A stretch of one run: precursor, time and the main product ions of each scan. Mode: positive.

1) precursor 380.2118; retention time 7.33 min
#m/z;norm. int.
339.183;100
357.197;50
189.008;50
203.022;46
181.053;38
130.998;33
174.994;32
185.008;27
223.108;26
190.009;24

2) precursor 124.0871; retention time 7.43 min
#m/z;norm. int.
124.089;100
110.071;12
101.948;11
116.972;8
95.128;5

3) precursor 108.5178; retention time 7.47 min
#m/z;norm. int.
97.011;100
100.017;20
87.005;20
88.004;18
105.981;14
106.017;11

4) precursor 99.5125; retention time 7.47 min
#m/z;norm. int.
97.009;100
88.003;34
78.998;29
89.001;10
83.997;7
94.001;7

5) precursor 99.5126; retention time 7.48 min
#m/z;norm. int.
97.010;100
88.005;47
79.000;32
98.007;24
89.003;17
83.997;5
92.945;1

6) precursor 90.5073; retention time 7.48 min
#m/z;norm. int.
88.004;100
79.996;76
84.995;54

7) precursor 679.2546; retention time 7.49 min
#m/z;norm. int.
365.137;100
337.107;67
366.142;20
338.109;18
641.371;8
81.072;8
133.939;8
365.096;8
321.219;7
366.191;7

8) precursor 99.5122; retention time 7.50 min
#m/z;norm. int.
97.009;100
88.004;28
89.001;16
98.007;12
78.998;8
83.996;7
97.133;3
97.041;2
93.003;2

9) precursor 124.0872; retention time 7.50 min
#m/z;norm. int.
124.089;100
115.963;41
116.971;30
83.059;16
122.093;9
99.945;7

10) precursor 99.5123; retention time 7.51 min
#m/z;norm. int.
97.010;100
88.004;38
98.004;13
89.003;12
93.999;4
93.004;3
83.995;2
97.952;2
97.069;1

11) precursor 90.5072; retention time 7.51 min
#m/z;norm. int.
88.004;100
88.506;95
79.995;27
74.995;17

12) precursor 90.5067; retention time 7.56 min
#m/z;norm. int.
88.004;100
79.497;36
88.499;14

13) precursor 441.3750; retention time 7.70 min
#m/z;norm. int.
441.378;100
95.087;25
133.102;20
399.225;19
205.198;18
109.103;16
287.238;15
93.071;14
159.126;13
142.983;13

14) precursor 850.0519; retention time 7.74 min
#m/z;norm. int.
808.002;100
109.104;19
226.911;14
248.915;14
295.016;12
550.381;12
277.934;11
485.219;11
353.155;10
744.510;10

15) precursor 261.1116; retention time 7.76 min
#m/z;norm. int.
261.110;100
233.902;51
243.880;31
117.962;17
126.969;17
162.979;17
237.900;17
116.976;16
115.965;16
143.090;15

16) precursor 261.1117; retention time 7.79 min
#m/z;norm. int.
261.110;100
233.902;15
150.960;11
161.132;11
231.907;10
99.079;10
237.035;10
210.888;10
117.959;9
239.880;9

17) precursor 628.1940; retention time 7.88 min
#m/z;norm. int.
355.069;100
225.043;92
299.063;82
267.000;63
223.064;56
356.066;49
372.099;41
371.103;40
429.098;36
248.989;33

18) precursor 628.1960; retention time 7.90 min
#m/z;norm. int.
355.070;100
225.041;70
207.034;66
299.062;62
281.051;61
371.102;56
223.065;54
266.998;49
224.063;41
297.082;40

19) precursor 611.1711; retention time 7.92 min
#m/z;norm. int.
225.043;100
609.363;83
355.068;66
223.067;53
371.097;39
356.084;32
227.021;29
285.011;28
373.099;28
190.999;25

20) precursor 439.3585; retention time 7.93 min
#m/z;norm. int.
439.362;100
149.099;12
109.100;10
221.189;9
301.217;9
122.014;8
290.221;8
267.269;8
284.871;8
190.997;8

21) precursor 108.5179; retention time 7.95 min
#m/z;norm. int.
97.010;100
93.002;25
106.016;22
98.014;20
107.013;16

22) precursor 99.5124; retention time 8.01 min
#m/z;norm. int.
97.010;100
88.004;74
78.999;19
98.008;17
89.002;12
97.976;5
93.955;4
79.031;4
92.952;4

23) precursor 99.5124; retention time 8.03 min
#m/z;norm. int.
97.010;100
88.004;72
98.005;33
89.005;30
79.001;13
84.945;3
97.892;3

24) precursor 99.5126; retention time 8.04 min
#m/z;norm. int.
97.009;100
88.005;47
89.004;21
98.006;20
78.997;12
79.997;11
75.937;3
84.943;3

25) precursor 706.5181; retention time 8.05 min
#m/z;norm. int.
108.086;100
117.093;47
115.076;39
365.141;26
175.135;20
99.080;19
137.111;17
291.223;16
157.129;14
233.176;14

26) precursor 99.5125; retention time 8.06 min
#m/z;norm. int.
97.010;100
88.004;39
98.007;9
79.001;8
79.994;5
88.998;5
92.951;3
92.997;1

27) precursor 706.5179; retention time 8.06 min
#m/z;norm. int.
117.091;100
108.087;87
137.109;77
233.178;63
87.043;61
115.074;59
365.133;58
175.135;42
99.080;41
367.271;37

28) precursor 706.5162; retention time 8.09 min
#m/z;norm. int.
108.084;100
99.079;59
365.139;44
115.074;32
425.324;28
184.071;27
117.094;26
175.137;24
483.346;21
191.128;19

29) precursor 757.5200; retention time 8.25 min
#m/z;norm. int.
757.519;100
99.084;6
447.290;6
738.520;4
261.131;4
115.075;4
448.305;4
467.315;3
666.483;3
679.478;3

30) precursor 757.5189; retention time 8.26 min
#m/z;norm. int.
757.516;100
117.091;6
145.103;4
563.398;4
175.134;4
115.073;4
447.284;4
564.388;4
284.811;4
244.149;4

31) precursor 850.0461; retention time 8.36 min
#m/z;norm. int.
808.008;100
809.000;21
319.936;20
246.920;12
212.918;10
809.997;10
165.062;10
239.128;9
469.167;9
808.522;9

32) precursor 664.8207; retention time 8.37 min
#m/z;norm. int.
117.090;100
175.134;56
99.084;26
166.130;26
137.105;25
157.125;25
108.089;23
118.092;23
173.115;19
81.066;17

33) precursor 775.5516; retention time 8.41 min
#m/z;norm. int.
117.091;100
186.123;97
99.081;77
389.249;71
447.294;69
81.032;50
505.333;42
563.393;38
737.500;37
244.166;32

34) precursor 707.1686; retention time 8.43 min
#m/z;norm. int.
707.171;100
371.101;11
365.139;11
267.001;10
117.091;9
217.131;8
239.101;7
676.668;7
222.929;7
348.198;7

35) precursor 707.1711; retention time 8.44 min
#m/z;norm. int.
707.174;100
365.137;21
266.999;20
371.109;12
167.060;9
357.068;9
475.433;7
372.091;7
705.554;7
359.038;7

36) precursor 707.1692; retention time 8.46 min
#m/z;norm. int.
707.172;100
299.062;13
366.142;10
447.129;10
431.094;10
249.983;9
281.054;9
446.127;9
448.121;9
357.063;8

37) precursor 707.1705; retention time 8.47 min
#m/z;norm. int.
707.172;100
365.139;29
225.044;19
147.115;19
366.135;13
227.038;13
373.100;12
190.999;11
190.908;11
337.102;11

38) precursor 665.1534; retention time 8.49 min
#m/z;norm. int.
117.091;100
233.179;33
175.133;31
87.045;27
108.086;27
137.106;25
115.076;14
99.080;13
429.090;10
176.146;10

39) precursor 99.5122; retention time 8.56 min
#m/z;norm. int.
97.009;100
88.005;28
98.006;24
89.004;9
83.998;5
88.048;4
94.945;4
97.971;3
78.933;3
78.997;3

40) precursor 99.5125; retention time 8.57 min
#m/z;norm. int.
97.010;100
88.004;52
98.009;39
78.998;24
83.997;6
93.001;5

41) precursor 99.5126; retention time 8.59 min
#m/z;norm. int.
97.010;100
88.005;29
98.007;25
89.003;12
78.996;9
79.927;4
83.993;4
93.003;3

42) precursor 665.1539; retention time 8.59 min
#m/z;norm. int.
108.086;100
117.091;86
175.134;66
87.043;38
99.080;32
115.075;27
137.106;23
233.176;20
101.096;16
157.124;15

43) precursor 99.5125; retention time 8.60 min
#m/z;norm. int.
97.010;100
88.004;34
79.000;19
89.003;12
98.009;12
91.009;5
78.985;4
97.047;4
97.073;4
97.948;4

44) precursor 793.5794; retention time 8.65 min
#m/z;norm. int.
108.086;100
137.106;72
166.130;57
175.133;57
117.091;56
99.081;41
233.172;38
87.044;36
115.076;36
291.214;35

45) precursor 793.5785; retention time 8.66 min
#m/z;norm. int.
115.076;100
117.091;92
108.085;89
175.133;65
137.107;62
233.174;50
157.123;43
99.080;38
87.044;34
166.127;31

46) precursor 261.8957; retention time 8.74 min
#m/z;norm. int.
230.890;100
251.914;60
220.872;49
228.897;47
162.981;43
84.046;39
133.976;35
78.000;32
238.002;32
217.193;31

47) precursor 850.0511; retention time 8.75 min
#m/z;norm. int.
807.999;100
809.007;27
245.939;11
225.038;10
683.645;10
244.934;9
236.968;9
365.272;8
232.924;8
139.120;7

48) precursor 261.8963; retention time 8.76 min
#m/z;norm. int.
115.964;100
218.196;70
215.891;66
255.904;66
202.868;64
223.091;64
162.979;62
232.857;62
256.884;57
246.130;54

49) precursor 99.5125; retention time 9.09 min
#m/z;norm. int.
97.009;100
88.003;18
89.002;10
83.025;10
78.997;9
98.011;8
97.957;4

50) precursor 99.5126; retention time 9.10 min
#m/z;norm. int.
97.010;100
88.004;25
98.005;8
78.996;5
79.997;4

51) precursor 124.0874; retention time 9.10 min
#m/z;norm. int.
124.089;100
83.061;10
115.966;9
93.961;4
84.044;3
82.064;3

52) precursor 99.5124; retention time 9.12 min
#m/z;norm. int.
97.011;100
88.005;75
98.007;48
78.999;21
92.949;8
89.004;7
97.066;5

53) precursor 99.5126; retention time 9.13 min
#m/z;norm. int.
97.011;100
88.004;66
98.009;24
89.002;24
78.997;12
83.997;7
79.996;7
92.950;6

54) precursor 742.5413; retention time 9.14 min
#m/z;norm. int.
117.091;100
108.087;53
175.136;49
115.075;36
87.044;23
99.082;23
157.126;19
233.173;17
101.095;14
137.107;12

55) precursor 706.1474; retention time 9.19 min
#m/z;norm. int.
706.147;100
365.139;17
175.132;9
175.068;7
97.063;6
99.080;6
704.338;6
81.029;6
179.110;5
231.073;5

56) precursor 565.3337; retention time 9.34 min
#m/z;norm. int.
565.336;100
282.279;18
140.047;11
95.088;6
310.311;5
268.200;5
320.125;5
108.085;5
263.237;5
118.091;5

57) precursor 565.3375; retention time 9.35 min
#m/z;norm. int.
565.337;100
310.313;13
282.278;8
309.319;5
281.302;5
327.346;4
563.525;4
299.307;4
215.147;4
493.245;4

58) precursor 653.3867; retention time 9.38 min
#m/z;norm. int.
653.392;100
337.107;73
338.110;9
350.195;4
265.279;4
165.092;3
184.074;3
197.088;3
650.666;3
152.078;3

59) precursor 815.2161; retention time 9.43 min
#m/z;norm. int.
355.070;100
299.062;68
239.095;39
281.052;39
357.075;29
356.069;27
147.064;22
167.057;20
221.088;20
149.048;19

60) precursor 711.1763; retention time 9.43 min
#m/z;norm. int.
117.091;100
108.086;39
99.079;36
186.124;35
87.044;27
81.031;27
175.139;26
233.176;24
365.138;23
115.079;22

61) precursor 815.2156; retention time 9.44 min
#m/z;norm. int.
355.071;100
299.061;54
356.071;25
239.097;21
167.057;19
149.044;18
225.043;18
266.998;15
359.028;13
764.522;12

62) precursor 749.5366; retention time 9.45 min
#m/z;norm. int.
175.135;100
117.092;96
87.045;68
99.079;57
108.087;56
81.030;38
115.077;38
233.178;29
166.127;29
215.150;24

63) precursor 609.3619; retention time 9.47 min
#m/z;norm. int.
609.361;100
117.091;35
108.086;24
175.132;17
99.081;16
87.045;15
115.076;9
233.179;8
118.094;6
176.135;4

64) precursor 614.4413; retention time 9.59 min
#m/z;norm. int.
137.106;100
117.091;99
108.088;98
99.081;59
87.043;56
175.136;54
195.151;51
389.248;47
166.125;45
233.173;44

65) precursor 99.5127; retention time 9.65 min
#m/z;norm. int.
97.011;100
88.003;21
89.002;19
79.997;13
98.007;10
83.993;9
81.070;7

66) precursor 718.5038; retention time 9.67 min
#m/z;norm. int.
389.251;100
438.285;83
117.090;81
525.357;76
115.077;76
99.081;72
175.135;65
380.248;58
157.104;54
244.168;49

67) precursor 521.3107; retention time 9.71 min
#m/z;norm. int.
521.310;100
299.065;14
281.052;7
519.355;7
133.086;5
417.021;5
282.049;5
432.751;5
415.037;5
117.958;5

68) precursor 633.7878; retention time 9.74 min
#m/z;norm. int.
117.091;100
166.129;70
108.084;66
137.106;44
81.033;40
175.135;35
87.044;32
99.080;29
563.375;29
186.125;28

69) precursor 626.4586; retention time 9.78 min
#m/z;norm. int.
117.091;100
99.080;56
175.133;52
108.086;34
115.074;30
233.176;29
137.104;20
87.043;18
157.124;17
623.036;13

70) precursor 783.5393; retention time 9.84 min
#m/z;norm. int.
783.539;100
117.092;16
409.770;13
166.130;13
583.393;11
447.300;11
467.312;10
244.171;8
157.124;7
496.330;7

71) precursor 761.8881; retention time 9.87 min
#m/z;norm. int.
117.091;100
115.076;36
87.044;33
108.086;27
175.131;26
101.098;24
233.176;21
166.132;18
99.080;15
137.110;13

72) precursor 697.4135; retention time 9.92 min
#m/z;norm. int.
697.418;100
170.092;7
190.903;6
87.045;4
83.085;4
695.471;4
271.150;4
313.906;4
695.557;4
193.071;4

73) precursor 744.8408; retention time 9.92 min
#m/z;norm. int.
744.840;100
741.440;44
742.448;29
137.107;7
380.247;6
175.132;6
147.065;5
467.805;5
379.248;5
355.064;5

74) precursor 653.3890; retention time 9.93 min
#m/z;norm. int.
653.388;100
337.105;46
264.271;44
632.644;19
265.269;19
338.113;16
115.074;9
137.104;7
448.306;6
339.108;6

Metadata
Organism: Homo sapiens
Mass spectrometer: maXis
Preparation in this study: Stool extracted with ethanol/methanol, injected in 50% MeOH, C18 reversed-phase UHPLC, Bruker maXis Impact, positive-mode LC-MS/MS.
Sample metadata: material: stool; recent antibiotic use: <1 week; extract: ethanol extraction
Dataset: CMI - UVA Fecal Metabolomics 10.11.2018
